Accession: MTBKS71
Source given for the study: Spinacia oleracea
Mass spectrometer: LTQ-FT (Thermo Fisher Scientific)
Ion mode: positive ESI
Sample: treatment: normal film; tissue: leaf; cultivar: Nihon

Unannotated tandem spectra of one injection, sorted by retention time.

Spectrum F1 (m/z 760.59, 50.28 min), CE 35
m/z;rel. int.
339.22;64
355.20;102
430.80;160
457.34;133
478.40;552
481.41;40
496.36;622
504.35;999
577.24;33
619.34;933
630.57;56
647.71;105
705.78;37

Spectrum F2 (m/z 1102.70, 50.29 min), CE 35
m/z;rel. int.
339.20;62
340.29;43
391.29;41
419.32;44
485.28;196
486.30;265
487.26;37
496.33;199
497.40;206
504.37;76
505.25;49
514.21;40
607.26;100
608.37;92
632.20;34
633.10;31
647.34;295
648.38;259
665.22;966
666.34;999
713.22;38
874.34;52
891.32;47
892.27;110
893.25;57
971.33;76
988.46;35
989.43;53
1043.80;98
1044.56;180
1074.33;38
1083.34;98
1084.51;529

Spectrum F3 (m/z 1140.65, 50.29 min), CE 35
m/z;rel. int.
1011.53;53
1054.56;51
1081.69;422
1082.57;999
1083.63;57
1121.68;140
1122.56;381

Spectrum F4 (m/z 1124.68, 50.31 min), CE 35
m/z;rel. int.
863.50;38
864.50;31
994.56;78
995.59;80
1037.61;44
1038.64;62
1065.54;727
1066.56;999
1067.56;49
1095.69;30
1096.59;36
1105.63;171
1106.58;266

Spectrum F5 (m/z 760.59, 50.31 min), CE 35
m/z;rel. int.
221.06;106
238.97;229
290.10;102
341.31;69
351.48;205
370.68;275
379.33;62
406.67;222
419.55;211
439.19;78
457.06;139
462.07;123
475.27;86
478.44;263
482.34;82
496.22;999
504.31;883
505.23;46
509.44;82
522.33;165
524.42;114
533.20;177
563.69;134
594.60;66
605.36;50
618.39;66
619.35;672
619.98;263
639.34;280
643.60;46
662.24;130
684.01;130
732.82;54
742.11;74
742.81;328
743.64;50

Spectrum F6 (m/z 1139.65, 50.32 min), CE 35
m/z;rel. int.
1010.45;48
1053.47;44
1081.52;999
1082.49;64
1121.49;355

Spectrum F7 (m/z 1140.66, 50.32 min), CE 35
m/z;rel. int.
1010.51;38
1011.47;59
1053.60;34
1054.59;52
1081.53;697
1082.48;999
1083.61;51
1112.58;34
1121.57;239
1122.55;404

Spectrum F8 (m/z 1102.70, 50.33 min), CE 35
m/z;rel. int.
339.10;106
372.28;63
391.20;86
420.38;51
485.24;295
486.35;209
487.25;55
496.35;171
497.34;156
504.17;96
505.35;33
514.35;40
536.23;50
599.30;42
607.26;143
608.20;93
632.28;58
633.35;35
647.30;324
648.26;262
665.16;999
666.24;902
745.15;32
746.37;38
834.35;43
874.67;47
891.41;55
892.25;105
893.39;64
971.44;106
989.39;56
1043.19;35
1044.37;211
1074.50;31
1083.47;184
1084.46;449

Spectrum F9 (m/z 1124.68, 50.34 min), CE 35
m/z;rel. int.
864.42;34
994.57;51
995.52;91
1037.62;40
1038.63;65
1065.57;579
1066.55;999
1067.62;46
1096.65;41
1105.55;135
1106.54;258

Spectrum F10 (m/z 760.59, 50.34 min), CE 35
m/z;rel. int.
281.06;116
282.10;82
313.19;44
329.40;65
355.16;143
358.00;65
403.32;95
437.43;49
455.26;65
457.65;57
468.34;170
476.30;44
478.41;572
479.51;53
486.79;78
496.47;999
504.37;947
522.50;155
577.28;202
605.22;113
619.44;950
630.97;69
631.73;66
686.88;115
704.92;174
716.38;173
724.64;168
728.46;158
741.06;78
742.73;175

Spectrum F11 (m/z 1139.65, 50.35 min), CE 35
m/z;rel. int.
1010.40;51
1053.53;46
1081.46;999
1082.57;70
1121.50;399
1122.52;31

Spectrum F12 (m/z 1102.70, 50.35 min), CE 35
m/z;rel. int.
339.23;78
340.20;37
391.24;43
485.21;172
486.25;244
487.31;40
496.42;156
497.41;137
504.20;59
515.26;30
598.35;43
607.28;83
608.46;96
647.09;220
648.34;313
665.22;805
666.24;999
746.42;30
834.97;51
875.36;44
891.42;47
892.44;77
893.30;33
971.51;47
989.50;53
1043.33;44
1044.48;182
1083.57;104
1084.57;425

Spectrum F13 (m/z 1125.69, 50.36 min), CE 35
m/z;rel. int.
995.61;49
996.55;82
1039.54;58
1066.50;466
1067.57;999
1068.64;38
1106.58;97
1107.56;256

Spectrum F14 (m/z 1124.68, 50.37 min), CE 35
m/z;rel. int.
863.46;36
864.46;45
994.54;87
995.51;93
1037.50;58
1038.54;75
1065.57;999
1066.56;987
1067.55;49
1095.56;34
1096.56;34
1105.61;226
1106.58;275

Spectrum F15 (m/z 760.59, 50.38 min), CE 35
m/z;rel. int.
240.98;42
325.35;106
368.54;215
426.26;141
430.97;126
457.08;173
462.36;177
463.12;231
478.56;139
496.15;174
504.32;808
534.31;134
551.58;169
565.46;78
587.66;134
619.46;999
647.41;157
662.39;106
724.26;90

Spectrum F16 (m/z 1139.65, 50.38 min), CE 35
m/z;rel. int.
1010.50;46
1053.51;41
1081.48;999
1082.53;68
1121.48;411

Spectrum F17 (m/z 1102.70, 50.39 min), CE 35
m/z;rel. int.
339.06;71
340.03;56
391.28;59
485.31;157
486.25;300
487.32;50
496.34;237
497.36;189
498.47;32
504.18;39
505.31;40
514.28;51
536.20;42
598.25;66
599.27;35
607.17;98
608.30;162
620.50;31
638.31;70
647.21;204
648.24;353
665.29;889
666.35;999
713.52;32
745.19;33
834.42;39
835.25;42
891.39;30
892.38;98
893.44;38
971.46;86
989.33;50
1043.34;40
1044.41;266
1083.80;67
1084.61;479

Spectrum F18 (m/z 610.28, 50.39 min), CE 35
m/z;rel. int.
195.14;150
236.13;97
365.25;139
366.15;47
368.11;95
397.21;921
398.22;217
436.08;116
448.19;999
449.22;211
577.29;206
578.34;73
591.20;34
592.23;31

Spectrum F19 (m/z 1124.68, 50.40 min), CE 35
m/z;rel. int.
994.56;41
995.51;86
1037.62;30
1038.59;60
1065.56;385
1066.56;999
1067.60;66
1096.53;36
1105.52;91
1106.57;265

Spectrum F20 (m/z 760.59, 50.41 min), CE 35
m/z;rel. int.
339.28;89
390.22;114
424.01;108
478.47;370
496.34;614
504.37;999
547.27;121
548.33;200
564.40;122
577.48;190
598.33;142
604.51;272
605.17;141
619.34;781

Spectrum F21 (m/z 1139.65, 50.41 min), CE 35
m/z;rel. int.
1010.48;51
1053.55;54
1081.49;999
1082.50;82
1111.56;33
1121.52;388

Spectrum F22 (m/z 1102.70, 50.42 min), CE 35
m/z;rel. int.
339.13;57
372.23;53
419.34;37
485.30;230
486.31;284
487.14;80
496.31;322
497.32;209
504.18;30
505.14;46
514.02;35
598.44;42
599.38;36
607.30;118
608.38;109
632.22;35
633.41;42
647.28;265
648.32;280
665.19;884
666.19;999
712.31;31
874.82;37
891.50;36
892.36;112
893.36;70
970.76;47
971.47;51
989.44;72
1043.65;81
1044.49;137
1074.48;62
1083.57;56
1084.57;395

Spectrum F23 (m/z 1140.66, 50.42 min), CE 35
m/z;rel. int.
1010.68;33
1011.52;39
1054.57;38
1081.66;515
1082.53;999
1083.55;49
1112.67;31
1121.62;175
1122.60;425

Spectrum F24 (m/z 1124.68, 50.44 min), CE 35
m/z;rel. int.
864.47;36
994.47;47
995.54;107
1037.56;42
1038.54;77
1065.73;661
1066.60;999
1067.54;55
1096.59;33
1105.52;126
1106.57;322

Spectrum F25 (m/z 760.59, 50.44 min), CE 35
m/z;rel. int.
342.85;65
385.60;61
460.97;45
478.36;839
493.49;117
496.26;235
504.34;999
522.35;208
547.69;48
552.37;114
577.30;49
603.38;36
619.56;991
719.96;89
724.35;92

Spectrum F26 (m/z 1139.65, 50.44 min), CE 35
m/z;rel. int.
1010.45;40
1053.55;51
1081.46;999
1082.62;93
1121.51;406
1122.52;40

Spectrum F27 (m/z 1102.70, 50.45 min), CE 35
m/z;rel. int.
339.10;94
372.25;32
373.37;38
391.31;60
392.13;35
419.21;62
420.32;79
485.21;256
486.26;260
487.20;67
496.31;460
497.38;283
498.39;75
504.24;71
536.18;32
598.23;51
599.41;32
607.19;91
608.33;142
620.31;31
647.26;333
648.25;278
665.22;897
666.25;999
746.33;50
891.22;36
892.34;124
893.37;72
970.83;32
971.49;32
989.46;67
1043.23;58
1044.35;252
1074.41;55
1083.56;76
1084.55;478

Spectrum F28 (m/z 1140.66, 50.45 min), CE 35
m/z;rel. int.
1010.51;41
1011.44;51
1053.50;35
1054.52;52
1081.56;830
1082.53;999
1083.52;48
1121.55;277
1122.56;393

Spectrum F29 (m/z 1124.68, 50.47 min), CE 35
m/z;rel. int.
863.50;34
864.46;37
994.49;78
995.54;84
1037.55;41
1038.54;59
1065.61;814
1066.56;999
1067.65;64
1096.60;39
1105.55;175
1106.59;248

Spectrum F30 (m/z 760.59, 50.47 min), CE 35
m/z;rel. int.
280.90;312
309.98;79
348.47;262
355.15;318
421.97;65
426.43;92
455.07;243
478.24;663
496.20;462
502.95;79
504.25;662
529.33;153
533.48;194
534.46;120
540.28;342
605.62;161
619.44;999
646.02;119
649.29;85
683.88;215
687.26;215
717.61;147
724.77;79
742.01;570

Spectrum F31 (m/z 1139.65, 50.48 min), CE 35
m/z;rel. int.
1010.44;51
1053.50;42
1081.52;999
1082.60;71
1121.51;369
1122.55;31

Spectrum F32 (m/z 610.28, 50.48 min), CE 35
m/z;rel. int.
174.20;42
195.12;202
236.22;91
365.22;135
366.25;48
368.09;106
397.21;951
398.24;257
436.10;118
448.17;999
449.29;226
577.24;208
578.25;90
592.16;31

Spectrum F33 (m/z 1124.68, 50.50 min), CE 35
m/z;rel. int.
994.55;45
995.58;82
1038.62;72
1065.65;555
1066.56;999
1067.62;66
1096.62;34
1105.68;111
1106.58;272

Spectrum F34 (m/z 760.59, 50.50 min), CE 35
m/z;rel. int.
261.52;68
267.50;135
282.18;90
287.20;73
334.23;46
343.09;47
355.23;69
420.76;122
454.26;59
455.17;38
457.39;60
476.07;51
478.45;744
496.10;767
496.73;79
504.26;344
506.26;90
577.44;636
593.40;64
594.26;69
597.90;69
605.10;47
619.50;999
712.63;152
741.74;319
742.47;50
743.91;64

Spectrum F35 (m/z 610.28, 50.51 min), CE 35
m/z;rel. int.
195.21;151
236.25;70
365.22;128
366.23;49
368.17;116
397.17;879
398.23;207
436.11;126
448.16;999
449.16;206
577.22;216
578.28;73

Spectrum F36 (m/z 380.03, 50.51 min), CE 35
m/z;rel. int.
310.13;82
311.20;348
311.98;999

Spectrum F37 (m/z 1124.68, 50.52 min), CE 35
m/z;rel. int.
864.50;48
994.56;66
995.57;76
1037.71;34
1038.69;66
1065.60;625
1066.56;999
1067.63;79
1096.61;34
1105.64;148
1106.58;250

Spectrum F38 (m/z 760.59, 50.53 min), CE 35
m/z;rel. int.
263.07;112
283.10;75
426.15;103
456.20;52
457.04;177
478.38;708
489.22;244
491.39;58
496.21;999
504.26;735
522.55;127
527.51;65
542.99;52
577.38;311
578.26;55
593.21;257
608.20;68
611.10;112
618.67;132
619.65;863
630.06;33
631.58;36
672.61;49
687.65;99
707.69;157
714.18;43
724.53;96
733.27;49
742.15;224

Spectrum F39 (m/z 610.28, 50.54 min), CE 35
m/z;rel. int.
195.12;172
236.19;78
348.27;31
365.21;127
366.22;42
368.20;114
397.21;939
398.31;239
436.05;145
437.09;31
448.14;999
449.12;248
577.20;227
578.29;89

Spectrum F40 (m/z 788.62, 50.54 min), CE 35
m/z;rel. int.
294.32;81
309.05;64
321.22;37
353.21;142
383.10;50
435.56;82
445.12;116
447.25;138
493.05;77
497.64;308
499.45;64
503.62;353
504.36;999
505.33;72
506.50;370
520.38;63
522.28;149
524.37;806
525.55;261
556.27;130
559.53;103
605.33;112
613.63;67
645.43;63
646.68;104
728.23;86
732.07;91
741.35;130
753.66;105
771.19;103
